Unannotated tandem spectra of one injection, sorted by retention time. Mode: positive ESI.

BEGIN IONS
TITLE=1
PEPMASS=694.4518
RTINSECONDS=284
158.984 10
159.141 8
192.122 10
193.135 12
230.871 10
254.151 9
258.903 8
259.177 10
261.205 8
273.169 8
322.236 9
323.999 8
373.154 12
517.293 14
520.269 9
539.185 9
544.816 9
560.568 9
563.377 9
582.404 12
585.342 8
633.690 8
646.424 8
679.965 12
680.453 10
680.921 9
692.493 10
694.452 100
END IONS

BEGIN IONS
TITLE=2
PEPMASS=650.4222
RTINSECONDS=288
85.065 10
115.110 10
158.991 11
162.906 14
189.154 11
205.143 12
221.135 8
247.193 10
295.077 11
325.239 11
355.193 9
373.016 9
386.875 13
392.142 10
401.933 10
441.961 11
462.752 8
485.319 11
489.153 10
504.726 10
535.340 9
543.007 9
557.759 15
586.845 10
613.387 10
647.352 8
648.443 11
650.423 100
END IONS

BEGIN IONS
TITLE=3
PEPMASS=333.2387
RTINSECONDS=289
92.057 9
124.085 12
193.119 8
240.267 8
245.219 5
271.180 12
275.864 5
289.165 7
290.811 11
290.906 5
333.242 100
END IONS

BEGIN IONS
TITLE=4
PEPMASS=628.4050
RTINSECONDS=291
80.949 8
99.078 8
101.096 11
179.118 10
186.996 7
194.097 12
197.911 11
231.060 9
238.153 8
260.006 7
267.982 11
288.829 7
295.209 8
312.192 10
315.192 7
321.036 10
369.316 8
373.186 9
421.917 10
544.997 9
568.680 7
570.180 8
570.857 8
571.619 9
588.212 8
590.756 9
593.109 9
628.405 100
END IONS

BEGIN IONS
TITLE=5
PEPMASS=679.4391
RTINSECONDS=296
110.106 8
115.110 23
117.088 11
138.096 14
145.126 11
163.099 8
203.135 8
292.071 10
309.182 9
324.133 10
325.979 7
338.920 9
353.283 8
393.771 9
399.111 11
415.721 9
435.767 10
450.276 9
453.313 9
470.066 8
548.213 11
554.247 7
587.679 8
596.386 10
626.776 8
634.751 8
643.485 11
679.439 100
END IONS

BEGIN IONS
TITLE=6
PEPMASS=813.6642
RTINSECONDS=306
120.004 8
173.150 7
184.075 100
185.079 9
230.075 7
287.018 10
322.157 10
378.732 8
385.022 9
418.095 6
421.716 5
422.236 5
436.758 9
451.249 6
483.094 6
511.175 6
513.897 9
560.067 7
577.852 9
598.273 5
700.475 5
715.321 6
719.868 8
733.322 5
735.966 7
738.056 6
810.532 13
812.105 5
END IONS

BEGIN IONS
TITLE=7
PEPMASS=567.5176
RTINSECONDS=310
82.945 10
161.010 9
179.115 15
281.298 9
282.292 10
284.818 8
299.324 13
310.311 17
312.314 16
314.150 11
328.332 9
370.882 11
440.816 14
488.127 10
501.144 10
501.404 13
504.740 10
520.952 10
523.291 9
525.283 8
530.687 10
536.241 11
541.333 11
549.507 18
562.242 9
563.988 9
565.574 13
567.517 100
END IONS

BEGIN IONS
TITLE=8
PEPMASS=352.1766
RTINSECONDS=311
77.004 15
83.020 17
99.071 20
117.075 16
125.095 17
153.023 17
155.109 16
186.016 16
189.863 15
199.016 20
201.025 17
203.021 18
209.007 21
213.016 14
213.166 13
219.038 14
219.175 26
241.076 14
293.256 15
295.282 20
307.122 19
308.306 18
311.153 21
312.193 16
330.159 25
331.307 100
334.806 17
335.294 30
END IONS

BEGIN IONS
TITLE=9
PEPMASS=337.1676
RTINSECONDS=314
116.958 17
131.000 20
157.015 11
160.990 10
161.031 11
168.981 13
169.015 21
170.993 21
178.980 10
185.010 48
186.992 11
187.043 17
189.004 11
199.005 15
207.066 11
209.009 13
211.029 15
213.035 16
215.023 11
223.056 12
227.064 10
239.059 23
241.050 17
272.876 11
281.096 10
281.125 11
285.956 11
337.169 100
END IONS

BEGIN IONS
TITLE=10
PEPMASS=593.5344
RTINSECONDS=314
90.977 7
145.068 6
157.105 6
165.065 6
171.086 7
177.123 6
195.060 6
245.230 23
258.091 5
305.099 6
307.682 6
313.296 6
321.225 6
339.163 6
379.136 5
383.810 5
517.356 6
533.271 8
534.110 6
534.269 6
550.316 6
554.273 6
572.425 5
575.517 29
576.523 16
577.429 5
591.397 8
593.535 100
END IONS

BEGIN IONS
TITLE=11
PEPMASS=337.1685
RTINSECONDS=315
95.087 9
157.024 8
167.012 7
170.995 20
171.030 10
172.988 11
174.989 11
179.036 6
181.054 6
183.024 7
184.985 12
185.011 11
186.021 7
189.004 29
197.049 8
199.002 7
203.019 11
204.997 6
209.084 7
213.019 8
213.051 6
221.088 8
225.042 24
237.043 10
239.060 7
241.074 8
335.154 32
337.168 100
END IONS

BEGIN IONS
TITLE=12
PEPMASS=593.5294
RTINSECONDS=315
83.089 7
101.056 6
131.056 6
162.909 8
208.143 7
212.159 6
245.231 7
249.265 8
263.238 6
264.241 10
313.099 7
337.168 13
343.206 6
359.171 9
363.237 7
371.238 7
395.231 6
435.295 7
509.126 6
555.436 6
575.522 33
576.522 18
577.526 8
590.413 8
590.522 6
591.404 9
591.456 12
593.532 100
END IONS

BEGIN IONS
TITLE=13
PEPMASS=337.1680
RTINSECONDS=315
153.023 15
162.909 7
167.036 12
169.027 10
170.997 15
181.052 14
185.012 26
186.979 16
189.001 22
197.009 8
197.050 10
198.993 8
201.017 11
202.019 8
203.025 16
209.015 9
209.084 17
223.111 9
225.043 13
227.037 9
229.053 8
239.056 16
241.053 8
242.046 8
243.058 11
295.115 8
335.154 17
337.170 100
END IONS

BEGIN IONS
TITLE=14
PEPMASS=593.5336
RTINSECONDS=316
123.119 8
154.987 9
155.087 8
170.990 7
173.140 11
211.029 9
279.236 11
312.979 11
324.719 13
325.210 7
340.154 14
347.219 8
379.200 8
385.270 11
391.456 12
407.109 10
475.188 9
535.339 8
555.443 8
567.257 7
572.997 9
575.532 20
576.528 35
577.540 11
579.456 11
591.435 18
591.869 9
593.534 100
END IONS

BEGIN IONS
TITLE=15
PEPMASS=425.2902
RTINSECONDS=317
123.044 10
137.058 10
184.952 11
224.099 11
226.159 7
289.221 12
302.819 9
309.197 6
313.280 11
327.790 7
360.783 6
384.924 8
396.160 8
407.332 6
425.288 100
END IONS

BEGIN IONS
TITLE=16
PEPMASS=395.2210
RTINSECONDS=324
158.997 11
170.999 15
172.986 11
173.012 12
175.008 12
176.984 12
179.002 12
181.057 11
185.012 10
186.984 10
203.022 14
209.080 14
215.063 13
242.085 11
243.068 12
313.167 33
331.179 39
333.173 10
349.190 100
350.194 11
351.187 35
353.282 15
354.195 19
367.201 71
370.194 13
372.203 20
374.206 11
385.205 10
END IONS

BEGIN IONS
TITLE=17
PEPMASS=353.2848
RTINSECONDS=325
85.103 15
95.018 35
108.958 13
116.985 20
127.094 14
133.975 16
149.095 15
156.978 28
157.032 21
173.011 13
177.007 37
182.053 13
198.996 18
255.091 14
283.128 15
292.147 16
313.296 26
331.174 16
331.199 13
331.304 100
331.369 21
332.307 15
349.197 36
350.189 17
351.154 24
351.184 13
351.216 14
351.291 15
END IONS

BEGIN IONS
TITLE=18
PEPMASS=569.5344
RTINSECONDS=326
120.961 2
131.090 3
159.012 2
201.165 3
218.840 3
234.847 2
302.310 3
311.310 5
312.765 3
349.183 2
357.356 2
389.271 3
401.143 2
401.962 2
402.142 3
442.282 4
511.263 2
515.461 2
531.299 2
531.427 2
533.398 2
551.479 2
551.518 7
552.531 3
553.539 3
566.579 4
567.401 6
569.532 100
END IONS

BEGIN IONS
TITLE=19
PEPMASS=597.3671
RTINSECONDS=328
127.108 11
199.031 11
205.020 9
213.055 11
264.034 9
285.015 10
287.094 9
291.089 12
370.190 14
373.187 32
375.191 18
388.202 10
388.247 10
389.186 14
390.180 14
391.199 100
393.198 40
402.332 12
417.084 9
434.916 10
451.234 11
471.342 13
487.208 10
535.343 13
549.818 11
559.543 9
577.352 9
595.549 83
END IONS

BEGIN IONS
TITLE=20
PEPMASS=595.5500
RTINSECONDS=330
237.258 9
238.762 7
256.869 6
280.269 6
285.818 8
291.078 7
301.096 7
331.299 6
391.202 21
392.204 9
393.193 11
396.218 7
399.006 6
410.250 6
422.361 7
425.718 6
435.343 7
517.295 6
519.296 6
552.922 7
555.329 6
577.525 16
580.519 7
593.296 7
593.333 8
593.435 9
593.576 7
595.554 100
END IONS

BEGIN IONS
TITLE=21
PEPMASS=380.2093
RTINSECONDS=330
95.086 11
148.991 9
158.048 9
185.011 16
187.006 9
189.007 16
190.905 10
197.084 9
199.003 12
199.031 9
205.016 14
207.065 9
213.019 13
213.044 12
221.090 14
241.070 19
291.242 9
295.161 13
307.276 15
335.159 12
337.156 10
339.182 100
340.189 10
341.183 15
357.195 50
358.195 26
359.189 42
362.818 9
END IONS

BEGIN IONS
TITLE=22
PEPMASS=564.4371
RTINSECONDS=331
166.979 5
192.870 6
218.036 6
282.272 10
283.185 6
283.289 8
299.314 7
303.258 5
310.312 6
311.318 5
320.908 5
327.341 5
328.341 5
339.251 100
340.260 11
377.248 5
387.277 14
404.457 10
436.320 5
498.686 6
503.433 5
533.133 6
534.156 5
535.156 7
540.254 5
561.410 7
562.412 9
564.433 62
END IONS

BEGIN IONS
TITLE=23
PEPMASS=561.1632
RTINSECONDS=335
101.060 15
121.096 17
154.163 14
180.981 14
207.169 16
265.178 15
283.186 21
294.187 14
294.902 16
294.965 14
296.890 16
302.229 16
310.314 32
319.972 14
327.337 16
339.253 100
340.254 48
382.284 21
382.845 26
391.333 14
457.151 18
458.070 18
481.272 21
503.147 31
506.181 19
517.138 13
540.510 17
559.528 16
END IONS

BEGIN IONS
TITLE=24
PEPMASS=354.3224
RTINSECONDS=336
75.027 11
77.006 7
99.060 6
113.074 5
115.087 6
117.075 13
121.070 7
126.097 5
129.072 6
131.089 10
132.090 12
147.085 10
153.166 7
163.114 5
207.096 6
253.293 6
313.292 32
314.291 17
315.344 5
330.755 5
331.303 100
332.309 20
333.298 9
349.339 7
350.314 5
352.260 6
352.329 6
354.318 60
END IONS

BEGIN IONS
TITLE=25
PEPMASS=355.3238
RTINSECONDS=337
77.007 15
78.007 9
85.046 8
99.053 12
108.053 10
108.979 15
113.078 11
115.965 11
117.072 8
127.097 11
131.092 7
167.183 12
181.148 6
199.104 7
239.214 12
253.284 9
295.291 11
297.209 9
313.292 38
316.287 10
318.753 7
331.304 100
332.194 7
332.308 16
333.306 10
336.329 9
337.325 7
352.830 20
END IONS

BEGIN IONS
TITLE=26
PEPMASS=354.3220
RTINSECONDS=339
77.006 24
79.018 11
80.949 9
95.017 8
101.043 8
111.126 9
131.087 16
135.084 13
136.120 8
143.090 14
145.104 14
149.105 7
194.982 6
232.872 7
245.228 8
295.282 14
310.354 8
313.295 78
314.306 22
329.888 6
331.263 11
331.303 81
332.188 9
332.307 21
333.095 9
336.278 7
351.327 12
354.318 100
END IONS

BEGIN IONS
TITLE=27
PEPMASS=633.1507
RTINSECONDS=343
149.044 2
169.054 3
223.069 4
223.093 3
224.063 6
225.052 4
286.012 3
298.083 2
299.076 4
301.004 2
353.275 3
355.069 5
356.076 3
357.026 2
357.072 8
360.027 3
371.121 2
372.104 6
373.099 11
374.093 3
375.119 4
398.754 3
449.116 3
503.355 3
555.126 2
630.890 3
631.491 3
633.153 100
END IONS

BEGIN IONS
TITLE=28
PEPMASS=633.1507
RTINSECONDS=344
123.009 5
189.009 4
225.040 4
265.109 3
287.012 4
299.087 4
300.056 4
302.817 4
331.122 5
338.179 4
355.077 6
356.072 8
359.031 5
372.131 5
373.102 7
374.098 4
383.266 4
439.168 4
448.127 6
533.531 5
569.475 3
583.245 4
618.616 4
619.653 4
630.244 6
630.563 5
631.281 4
633.148 100
END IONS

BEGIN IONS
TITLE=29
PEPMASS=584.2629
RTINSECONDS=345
227.118 2
286.132 20
287.135 4
297.124 4
299.140 100
300.143 20
301.145 2
584.263 40
END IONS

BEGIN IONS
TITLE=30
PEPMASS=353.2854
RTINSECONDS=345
99.065 27
115.970 29
143.111 42
147.081 41
173.137 33
209.081 35
265.101 15
265.135 32
293.278 23
295.291 56
310.017 24
331.318 100
351.245 44
351.660 22
END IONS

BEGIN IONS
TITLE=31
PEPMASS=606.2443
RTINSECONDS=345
234.862 3
241.137 4
249.101 3
263.120 5
264.125 9
275.118 11
277.135 18
278.139 7
291.113 11
292.116 5
295.139 4
307.109 6
308.112 26
309.123 94
310.120 13
311.125 4
321.123 47
322.127 15
323.098 6
323.134 4
355.072 3
489.236 6
533.217 15
603.220 3
603.271 3
603.459 9
604.218 6
606.246 100
END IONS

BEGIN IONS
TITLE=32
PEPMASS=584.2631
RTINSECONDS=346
227.118 2
286.132 16
287.136 4
299.140 100
300.143 17
301.145 2
584.264 34
END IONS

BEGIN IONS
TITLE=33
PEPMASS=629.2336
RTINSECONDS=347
90.975 4
123.011 5
223.068 12
281.049 4
299.093 4
299.116 5
300.109 5
310.126 9
310.152 6
331.105 100
332.108 11
333.101 5
343.106 12
344.105 8
347.265 6
349.198 5
357.064 8
361.116 5
371.245 7
372.117 8
380.340 5
451.296 5
481.246 4
557.501 7
563.100 7
625.273 5
626.509 7
629.233 37
END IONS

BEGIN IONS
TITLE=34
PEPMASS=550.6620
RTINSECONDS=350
80.949 100
119.085 51
121.100 51
137.058 48
140.063 38
153.054 37
155.108 51
157.993 47
217.095 46
272.180 49
285.829 30
310.828 37
316.830 29
381.290 34
412.868 37
416.136 32
418.815 29
425.999 42
445.723 29
463.350 35
494.011 29
511.284 51
515.448 38
517.469 43
529.122 29
533.451 32
547.438 52
548.436 52
END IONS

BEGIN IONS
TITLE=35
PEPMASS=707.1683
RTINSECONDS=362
136.048 4
200.950 7
220.104 4
224.068 5
273.135 4
297.091 4
299.085 4
323.924 5
356.088 4
370.964 4
372.106 14
373.108 6
374.071 5
388.113 5
389.980 5
399.059 5
429.077 4
431.087 4
432.095 4
448.119 4
601.689 5
640.590 5
658.959 4
669.509 4
677.385 6
705.458 4
705.514 4
707.167 100
END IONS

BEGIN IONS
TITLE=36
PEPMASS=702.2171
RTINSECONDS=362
190.908 30
223.069 67
225.043 27
281.052 44
284.827 23
286.010 26
299.074 44
299.101 27
300.064 45
346.241 26
355.071 100
356.080 50
358.066 36
359.030 52
370.030 23
371.100 81
372.110 33
373.108 25
375.078 29
379.723 24
415.051 26
429.094 63
430.067 28
431.101 36
445.124 92
591.073 29
661.014 30
699.472 24
END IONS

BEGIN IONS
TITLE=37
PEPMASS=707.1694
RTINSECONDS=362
179.033 2
206.038 2
224.071 2
226.042 2
227.036 2
228.052 2
282.049 2
284.819 5
355.075 3
359.028 2
372.105 5
373.094 3
429.088 2
430.085 3
431.086 4
444.034 2
446.113 3
447.126 4
449.122 3
455.008 3
484.955 2
497.684 2
549.462 2
563.197 2
679.963 2
705.120 2
705.555 4
707.171 100
END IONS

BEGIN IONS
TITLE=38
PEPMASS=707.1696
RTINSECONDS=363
148.141 3
190.897 2
193.082 3
210.031 3
225.042 2
239.104 2
262.782 3
271.110 3
279.093 3
283.043 3
285.012 4
297.126 2
333.249 3
339.779 3
344.012 3
353.904 2
355.083 2
357.064 5
360.014 3
371.101 8
374.887 4
414.799 2
432.277 2
447.112 7
509.317 3
518.610 3
538.641 2
707.170 100
END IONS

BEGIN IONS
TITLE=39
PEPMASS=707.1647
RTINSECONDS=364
80.945 4
82.945 10
148.066 4
163.001 6
208.884 4
211.100 4
267.997 6
283.047 3
299.063 4
359.044 3
373.107 5
374.095 7
428.266 3
431.102 4
432.091 4
502.681 3
506.663 4
507.670 5
558.655 5
559.521 5
587.174 4
599.125 4
603.185 4
625.003 4
643.962 3
662.469 4
681.562 4
707.167 100
END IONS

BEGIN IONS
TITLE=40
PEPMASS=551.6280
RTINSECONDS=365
101.076 19
165.128 17
190.905 16
198.007 16
222.849 12
265.238 35
273.042 16
274.936 13
280.276 21
283.187 24
298.342 14
300.104 13
303.828 12
313.283 24
337.140 17
340.977 24
423.903 16
446.707 12
487.956 15
489.427 15
489.464 16
501.485 20
509.328 12
513.704 19
517.471 20
535.528 34
549.439 39
551.628 100
END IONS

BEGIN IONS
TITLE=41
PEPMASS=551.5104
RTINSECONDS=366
80.946 56
82.944 44
115.967 58
162.912 51
170.996 63
184.891 49
190.903 49
191.145 63
250.866 61
267.122 53
295.094 51
295.276 71
338.272 54
342.793 47
353.258 56
359.097 47
385.742 49
399.189 47
456.344 64
469.338 46
485.699 68
507.617 56
515.444 49
518.426 53
535.486 88
535.537 100
548.366 56
548.431 59
END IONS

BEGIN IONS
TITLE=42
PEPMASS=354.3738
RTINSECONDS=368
97.101 8
101.093 7
103.052 12
121.099 11
125.134 7
147.101 10
161.131 10
200.864 10
216.927 11
224.875 9
284.293 15
295.149 7
303.305 7
313.298 9
319.187 6
319.278 7
352.182 8
352.354 22
352.865 7
354.377 100
END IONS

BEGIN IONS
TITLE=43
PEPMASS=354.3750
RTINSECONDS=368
147.084 6
172.975 7
174.180 4
179.129 7
223.102 10
224.008 5
282.768 4
284.303 4
292.137 9
332.910 4
335.219 5
339.366 7
352.155 7
352.369 8
354.376 100
END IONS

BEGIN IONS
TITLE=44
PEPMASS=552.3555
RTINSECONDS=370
184.887 4
235.096 4
272.996 5
283.280 4
287.128 6
293.289 5
296.271 4
298.348 7
300.803 4
357.169 5
364.888 5
392.179 4
394.857 4
411.239 4
413.737 4
413.807 5
435.182 4
498.718 5
504.744 3
513.278 5
513.309 5
515.509 4
535.529 4
548.354 8
549.343 4
549.448 6
550.562 4
550.629 100
END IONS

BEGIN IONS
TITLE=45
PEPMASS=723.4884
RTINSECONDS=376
206.884 2
286.835 2
352.934 2
458.687 2
495.265 7
496.261 2
551.331 8
553.337 4
607.392 6
608.403 7
609.398 2
660.430 2
663.450 15
664.467 7
665.469 4
684.885 2
685.332 2
685.435 100
686.328 2
686.436 35
687.435 6
692.511 2
END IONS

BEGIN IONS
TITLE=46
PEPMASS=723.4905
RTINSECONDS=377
551.316 4
551.348 4
607.384 8
608.395 2
663.455 14
664.451 4
685.437 100
686.433 31
687.437 6
END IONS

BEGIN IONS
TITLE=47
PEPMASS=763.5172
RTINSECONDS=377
101.072 100
102.071 6
190.910 5
209.918 6
233.174 11
261.129 5
284.825 8
285.088 5
298.859 6
342.776 6
346.782 5
355.281 5
385.227 6
419.862 5
422.998 8
425.841 7
470.789 7
523.724 5
533.331 5
552.337 5
557.900 8
572.592 5
591.159 6
591.451 8
607.383 5
620.536 5
670.157 6
763.507 9
END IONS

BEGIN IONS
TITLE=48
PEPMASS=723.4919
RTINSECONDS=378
495.278 2
551.330 4
552.331 2
607.388 7
608.385 2
663.454 15
664.457 5
685.432 100
686.437 24
687.446 4
END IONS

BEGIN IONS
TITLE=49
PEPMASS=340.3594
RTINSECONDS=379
80.944 13
84.091 8
100.075 7
109.105 7
123.044 8
127.960 7
185.190 6
205.193 5
219.222 8
226.043 5
226.201 6
256.267 5
281.292 5
296.337 9
303.304 5
308.194 5
321.325 5
322.322 5
338.349 14
340.361 100
END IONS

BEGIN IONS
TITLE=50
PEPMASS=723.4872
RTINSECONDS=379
439.205 3
495.263 4
551.325 7
607.389 8
663.450 13
664.456 5
685.436 100
686.441 30
687.452 5
704.445 3
END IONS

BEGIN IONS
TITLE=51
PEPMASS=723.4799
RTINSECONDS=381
140.073 2
284.803 2
354.830 2
439.201 4
440.193 2
551.331 7
552.346 3
566.926 2
607.393 4
608.389 5
663.454 15
664.459 4
665.459 2
685.436 100
686.439 38
687.441 5
END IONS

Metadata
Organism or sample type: Homo sapiens
Instrument: maXis
Study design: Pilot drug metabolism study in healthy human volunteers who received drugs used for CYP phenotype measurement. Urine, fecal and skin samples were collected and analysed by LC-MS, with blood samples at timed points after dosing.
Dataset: DrugMetabolism
